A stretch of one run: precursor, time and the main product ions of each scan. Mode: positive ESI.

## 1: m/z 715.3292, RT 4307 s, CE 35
275.131	24
293.123	51
321.050	22
343.102	15
363.345	20
376.768	13
380.676	14
419.402	18
424.794	28
435.254	19
455.214	40
465.363	21
478.528	26
552.713	14
553.415	43
555.256	14
562.466	13
569.039	36
571.478	31
577.076	20
600.945	22
652.304	22
653.300	44
655.529	19
659.153	14
671.506	18
696.477	40
697.596	100

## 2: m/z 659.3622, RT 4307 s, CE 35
327.335	22
333.357	17
334.357	11
335.340	80
336.394	23
351.263	54
352.352	18
360.760	10
369.333	32
370.422	34
377.157	37
378.259	10
387.192	24
405.285	18
406.362	17
426.289	21
443.336	100
444.425	72
461.335	67
462.456	36
479.407	72
480.466	61
497.307	37
498.352	21
551.611	11
628.313	13
641.424	10
642.373	30

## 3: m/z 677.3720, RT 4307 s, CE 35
363.747	8
371.287	29
413.070	11
463.301	19
464.095	9
492.072	8
499.763	16
537.292	8
541.245	18
543.454	9
549.613	27
563.516	16
570.743	9
580.293	8
594.419	10
606.254	8
620.519	12
633.349	54
635.522	18
643.650	15
647.116	16
650.734	12
651.781	13
657.834	29
661.337	100
662.244	13
663.975	10
669.836	12

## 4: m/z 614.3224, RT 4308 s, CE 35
264.094	17
289.300	19
315.263	15
395.473	17
425.324	26
433.432	18
442.369	31
449.211	34
487.944	14
505.866	13
521.621	19
524.830	26
534.390	23
552.100	23
554.541	36
555.465	20
567.107	14
570.112	36
577.834	29
581.387	15
583.075	13
585.407	33
586.488	29
591.331	15
595.167	81
596.399	100
597.681	23
605.899	14

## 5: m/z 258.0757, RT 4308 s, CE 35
83.024	1
97.063	2
130.914	2
142.979	1
145.044	2
185.208	2
197.113	2
199.079	1
202.061	2
215.142	2
217.093	7
229.129	2
230.083	3
235.016	1
237.123	4
237.960	1
239.170	8
240.244	100
240.998	2

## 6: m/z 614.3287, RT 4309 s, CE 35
248.132	12
254.197	12
266.152	13
273.326	22
331.337	16
358.219	12
367.200	15
395.246	12
429.219	15
448.880	15
452.438	15
453.343	13
469.308	27
476.060	12
492.009	16
509.867	16
547.146	14
549.490	12
553.243	35
577.308	22
578.607	27
581.010	26
582.717	15
590.510	29
591.148	24
595.329	72
596.303	100
597.470	27

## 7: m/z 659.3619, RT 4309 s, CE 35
303.271	18
305.255	15
327.240	22
333.346	17
334.699	14
335.406	50
336.357	34
341.424	14
345.375	18
351.227	46
352.337	28
369.361	25
370.387	37
377.247	25
378.323	36
405.198	28
419.266	14
443.363	100
444.410	80
461.473	43
462.469	31
479.323	99
480.330	37
497.315	26
498.503	22
628.370	25
641.626	46
642.445	35

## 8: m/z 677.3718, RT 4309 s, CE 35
351.146	9
381.385	14
420.165	9
431.034	11
432.506	9
437.319	22
449.463	12
489.895	17
493.453	9
501.866	14
505.176	11
521.434	16
527.067	17
535.225	13
538.481	10
576.710	11
589.133	21
591.567	9
598.222	26
620.744	12
635.656	16
647.004	39
647.608	15
649.761	18
660.457	48
661.342	100
662.285	21
669.951	22

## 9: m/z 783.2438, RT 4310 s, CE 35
255.187	3
283.134	5
284.132	2
403.237	100
565.331	3
607.280	5
633.283	2
651.258	25
697.263	11
739.287	2
764.380	1
765.260	4

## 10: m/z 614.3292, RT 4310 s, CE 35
252.164	14
261.156	10
269.160	15
348.317	15
395.178	18
403.362	15
448.417	29
449.246	10
471.021	10
483.538	19
484.179	12
499.568	15
503.349	13
517.661	13
527.226	17
533.675	19
553.146	16
555.212	14
565.076	17
567.592	43
569.122	35
582.342	17
591.386	10
595.275	74
596.106	100
597.473	10
599.367	16
604.045	12

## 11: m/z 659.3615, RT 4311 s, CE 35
243.242	12
289.261	11
303.275	18
316.197	13
323.383	13
328.341	13
335.307	65
336.414	36
351.119	31
352.311	21
369.341	24
370.200	18
377.380	25
387.461	19
419.398	14
420.438	13
431.106	11
443.438	83
444.410	44
461.408	71
462.426	35
479.284	100
480.401	58
497.278	27
583.581	12
628.335	33
641.489	18
642.431	41

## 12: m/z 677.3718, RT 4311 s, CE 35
301.240	11
330.233	10
335.313	37
365.085	10
371.071	30
431.328	11
436.203	9
439.050	11
463.219	23
470.426	10
493.536	21
507.198	13
549.481	10
557.937	19
570.767	57
577.327	17
594.642	24
598.360	38
615.467	16
617.668	13
625.512	15
634.652	12
635.466	23
643.891	36
647.460	43
658.411	11
660.800	93
661.557	100

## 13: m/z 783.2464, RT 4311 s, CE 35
255.094	3
283.090	3
284.176	2
403.307	100
445.312	1
565.183	7
607.274	4
633.251	2
651.228	26
697.276	10
739.266	4
764.382	2
765.302	3

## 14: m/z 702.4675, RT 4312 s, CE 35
367.963	10
422.322	13
472.196	10
473.467	10
478.448	10
486.535	12
495.599	10
502.476	11
512.546	11
517.547	10
526.376	16
537.334	26
538.578	79
539.466	100
540.591	58
587.402	16
593.787	11
601.190	13
621.407	11
626.866	15
630.986	15
636.385	11
646.087	23
666.345	14
675.126	14
678.099	10
684.191	73
685.306	22

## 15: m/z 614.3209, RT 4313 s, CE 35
223.192	16
328.106	13
329.198	15
369.990	21
396.347	16
401.198	21
425.215	18
440.507	27
448.324	24
459.387	16
461.800	16
479.701	17
488.035	16
494.510	17
505.963	18
515.679	14
521.693	15
553.510	18
554.998	18
570.229	19
577.448	15
581.331	36
586.311	18
587.828	32
595.474	100
596.256	88
597.430	23
605.109	19

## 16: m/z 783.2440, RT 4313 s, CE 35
255.190	2
283.098	2
284.125	3
403.320	100
565.295	5
607.255	3
651.300	26
697.148	12
739.223	2
764.615	2
765.458	3

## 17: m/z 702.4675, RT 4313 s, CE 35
312.332	11
315.984	21
331.355	12
347.365	23
386.971	11
422.044	14
500.159	14
502.346	14
520.643	12
524.292	35
537.734	13
538.658	100
539.520	65
540.545	88
541.425	14
572.513	12
583.687	14
598.162	21
602.607	24
610.216	14
632.587	14
642.645	16
647.545	13
651.642	15
663.683	18
665.459	12
677.496	12
684.364	69

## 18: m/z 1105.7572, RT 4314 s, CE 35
322.378	7
617.442	37
647.507	9
746.643	5
809.962	44
880.528	6
929.312	9
943.297	9
973.808	10
1005.381	7
1025.531	92
1061.387	12
1075.722	100
1087.666	69

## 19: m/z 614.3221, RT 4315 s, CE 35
237.111	19
286.257	16
344.039	14
355.415	16
386.130	14
395.723	51
397.694	18
413.156	15
429.123	25
449.029	17
465.182	26
470.529	18
505.491	25
506.525	20
519.753	19
522.650	15
528.271	20
539.749	26
569.251	18
572.976	45
578.114	23
581.813	33
586.421	15
594.631	20
595.596	87
596.339	100
597.204	25
604.456	25

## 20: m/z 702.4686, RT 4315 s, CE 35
358.888	7
396.009	9
422.191	8
431.287	6
438.906	6
454.749	12
461.218	12
477.886	7
491.733	12
520.334	27
538.429	39
539.475	100
540.438	80
570.778	7
575.737	17
582.987	10
614.486	6
622.547	10
628.415	7
637.093	29
641.998	6
646.624	10
659.152	16
667.013	18
683.531	11
684.597	40
687.014	11
692.957	13

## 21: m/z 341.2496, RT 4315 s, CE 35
108.987	1
121.055	2
135.093	2
146.922	1
149.119	2
191.124	1
217.212	2
231.179	1
271.136	1
299.354	1
305.332	2
323.239	100

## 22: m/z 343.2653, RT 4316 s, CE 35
236.117	3
244.730	3
247.269	1
307.247	4
324.344	12
325.299	100

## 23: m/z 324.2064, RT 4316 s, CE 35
100.030	4
212.100	3
252.149	1
268.168	100
306.220	8

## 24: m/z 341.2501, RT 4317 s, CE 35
109.102	1
121.086	2
135.080	3
146.990	1
149.138	1
217.126	1
245.226	1
247.290	3
305.291	2
323.323	100

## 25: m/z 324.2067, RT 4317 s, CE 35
100.047	4
212.070	3
268.164	100
306.190	9

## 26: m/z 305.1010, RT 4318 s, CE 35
202.969	100
286.435	1
287.269	2

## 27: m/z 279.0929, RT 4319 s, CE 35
192.991	1
201.011	100
202.111	4
219.066	3
221.152	1
235.065	2
261.207	3
262.961	1

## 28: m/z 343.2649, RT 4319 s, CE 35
108.881	1
236.098	3
245.006	2
247.149	3
302.218	1
307.278	3
315.381	2
325.304	100

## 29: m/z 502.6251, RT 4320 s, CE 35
285.078	14
286.101	19
300.205	11
320.155	17
321.342	12
379.362	12
393.928	34
400.791	14
407.304	13
417.253	16
418.924	14
425.070	25
428.304	11
430.302	19
431.445	23
442.448	11
443.521	31
445.329	11
455.538	11
457.447	13
458.306	16
466.190	12
473.219	18
475.076	28
484.474	76
485.425	100
488.810	13
493.085	20

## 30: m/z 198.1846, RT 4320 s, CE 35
66.919	7
68.985	20
71.073	5
72.057	7
78.990	11
81.023	23
82.972	49
84.990	7
86.042	8
93.073	22
95.037	21
96.946	47
100.046	15
106.961	26
109.134	8
111.057	15
114.016	14
121.061	25
125.156	8
128.086	16
135.032	7
139.133	5
156.163	7
157.038	11
163.192	10
176.947	100
180.054	17
181.197	5

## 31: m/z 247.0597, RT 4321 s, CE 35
217.028	4
229.174	1
232.019	100

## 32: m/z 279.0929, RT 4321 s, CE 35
193.062	1
201.006	100
202.111	4
218.984	3
235.054	2
261.224	2

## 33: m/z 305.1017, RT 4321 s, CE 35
203.027	100
287.139	3

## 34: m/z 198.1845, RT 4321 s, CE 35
66.940	7
68.932	21
72.005	9
79.014	8
81.086	19
83.051	39
86.067	9
92.988	21
95.089	20
96.933	44
100.039	15
107.022	21
109.078	6
109.923	3
111.060	13
114.087	16
121.064	28
123.993	4
125.052	7
128.092	14
135.165	9
138.106	4
139.119	5
156.145	6
156.964	6
163.084	4
177.066	100
180.181	11

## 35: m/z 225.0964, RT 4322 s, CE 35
95.034	3
99.122	3
105.040	5
122.954	4
125.028	5
127.022	4
133.028	8
137.154	4
143.092	5
146.992	8
150.950	5
152.987	4
154.997	12
161.176	3
163.008	8
165.038	7
169.080	33
179.021	11
181.132	5
183.044	45
183.998	76
189.092	23
193.141	4
196.177	7
197.189	11
207.191	100
208.906	32
210.116	8

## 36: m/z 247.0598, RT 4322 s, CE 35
217.086	3
232.031	100

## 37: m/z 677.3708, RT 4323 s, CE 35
321.224	20
343.688	13
346.383	18
359.445	22
383.252	16
423.468	21
424.399	13
481.006	13
511.469	18
513.222	15
515.379	21
517.405	15
524.520	24
528.491	15
535.680	16
543.394	26
544.720	23
554.865	20
577.136	18
615.678	13
633.475	18
641.583	12
645.242	37
646.319	22
658.365	64
659.164	100
659.772	69
669.714	21

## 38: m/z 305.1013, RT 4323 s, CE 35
203.018	100
287.153	2

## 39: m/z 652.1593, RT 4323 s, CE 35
271.126	100
272.100	14
403.173	3
433.134	5
434.181	2
475.272	3
519.120	59
520.118	14
565.127	7
566.250	2
632.815	1
633.454	3
634.523	1

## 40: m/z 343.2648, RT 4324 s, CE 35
108.894	1
245.058	1
307.331	5
325.295	100

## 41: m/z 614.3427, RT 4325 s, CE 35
205.160	13
302.989	19
309.337	18
395.725	15
401.410	18
413.286	18
421.225	27
422.851	11
432.288	21
447.412	19
461.936	12
499.197	12
516.398	15
522.813	29
533.214	13
540.649	16
550.274	19
553.392	19
566.431	13
570.389	12
573.373	19
578.518	15
581.406	11
582.111	16
595.770	100
596.552	56
597.385	19
601.134	21

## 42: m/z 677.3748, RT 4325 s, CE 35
299.194	19
338.223	11
371.251	9
396.952	17
404.401	11
411.262	14
417.292	13
489.433	11
512.021	21
515.339	30
560.668	25
561.437	21
603.758	10
605.608	39
612.318	11
628.266	11
630.599	12
633.406	25
635.856	12
641.062	26
641.778	14
649.965	10
652.253	10
656.843	9
658.740	88
659.448	100
661.707	15
667.640	15

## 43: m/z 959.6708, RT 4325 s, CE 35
341.208	19
377.115	17
471.727	9
633.493	20
650.631	13
693.482	17
694.603	65
705.119	28
789.322	23
793.506	15
794.954	19
796.721	40
797.664	15
803.992	14
808.008	37
812.359	31
813.161	11
824.637	23
845.732	26
857.217	12
858.360	12
872.875	21
909.966	20
910.779	33
913.874	12
915.292	20
926.607	19
941.579	100

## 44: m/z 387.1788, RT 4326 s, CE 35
118.889	36
126.991	33
144.986	14
185.060	5
191.181	23
201.036	73
203.055	8
205.159	7
219.167	6
223.243	11
225.047	9
233.069	17
237.283	5
239.236	7
245.099	20
252.119	4
263.031	59
265.165	43
281.109	100
299.344	6
324.399	6
326.291	8
342.376	5
343.282	7
351.415	10
368.443	28
369.346	72
370.226	6

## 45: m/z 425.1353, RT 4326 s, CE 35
177.075	11
201.179	8
237.191	8
241.159	7
267.314	7
282.214	7
290.348	14
316.201	7
319.373	8
325.294	13
331.392	15
333.289	9
334.132	8
337.155	8
341.206	7
363.298	9
364.850	34
367.279	17
379.286	14
380.889	9
382.142	12
383.841	8
389.228	28
397.226	8
398.248	7
406.345	65
407.385	100
416.347	13

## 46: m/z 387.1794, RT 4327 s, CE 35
118.968	33
127.031	36
137.046	10
144.993	13
191.085	13
201.048	42
203.036	9
207.212	6
223.193	7
225.172	4
232.837	13
244.953	18
261.233	6
263.013	53
265.244	41
273.340	4
281.079	100
327.142	12
340.412	14
341.268	9
343.199	5
345.060	6
351.327	6
355.198	7
359.286	5
369.369	38
372.100	6
378.711	4

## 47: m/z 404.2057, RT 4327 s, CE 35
136.998	1
187.128	1
217.202	1
219.252	1
229.062	1
241.207	1
250.282	1
266.851	2
283.144	2
296.176	1
317.051	1
319.254	1
327.161	2
332.310	1
337.246	3
338.179	1
340.827	2
355.312	4
357.044	1
359.219	1
362.852	3
368.399	3
373.154	2
375.130	3
376.320	6
387.150	100
389.369	2
395.366	2

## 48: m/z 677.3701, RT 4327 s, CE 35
276.338	8
323.239	7
337.048	14
358.252	10
374.956	7
459.349	7
463.136	9
470.927	8
475.089	9
495.381	11
497.414	16
554.347	8
558.104	10
572.991	22
579.979	9
595.257	17
615.387	10
619.002	12
619.610	7
623.005	15
631.035	9
631.692	19
633.254	16
641.420	44
642.439	10
647.851	11
659.455	100
663.036	14

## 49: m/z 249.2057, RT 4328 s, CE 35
100.934	5
114.998	22
116.905	13
121.007	2
132.877	3
135.000	3
148.976	2
159.007	2
161.099	2
167.187	1
173.018	100
174.962	6
185.129	1
187.130	2
189.155	3
191.136	2
192.971	3
203.070	7
205.078	3
207.137	4
207.999	5
213.226	2
219.085	3
221.091	6
225.894	2
229.134	2
231.135	19
234.019	54

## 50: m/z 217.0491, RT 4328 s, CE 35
115.010	1
116.979	2
143.054	1
145.043	2
161.039	2
172.992	14
189.071	6
201.977	100
203.068	1

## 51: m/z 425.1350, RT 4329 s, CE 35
180.151	7
222.218	10
225.818	17
235.160	11
237.053	8
263.272	11
281.866	8
290.222	8
291.340	13
299.132	8
317.285	9
335.264	10
337.359	19
344.015	9
350.393	10
351.211	20
352.320	10
353.158	13
358.390	8
365.378	26
366.383	7
367.353	15
379.384	15
388.240	9
389.370	9
403.977	7
406.471	60
407.359	100

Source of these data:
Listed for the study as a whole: Petroselinum crispum, blank sample
Instrument: LTQ-FT (Thermo Fisher Scientific)
Sample: treatment: cultivation shelf grown; tissue: shoot; cultivar: Paramount; organism: Petroselinum crispum
Title: LC-MS analysis of parsley
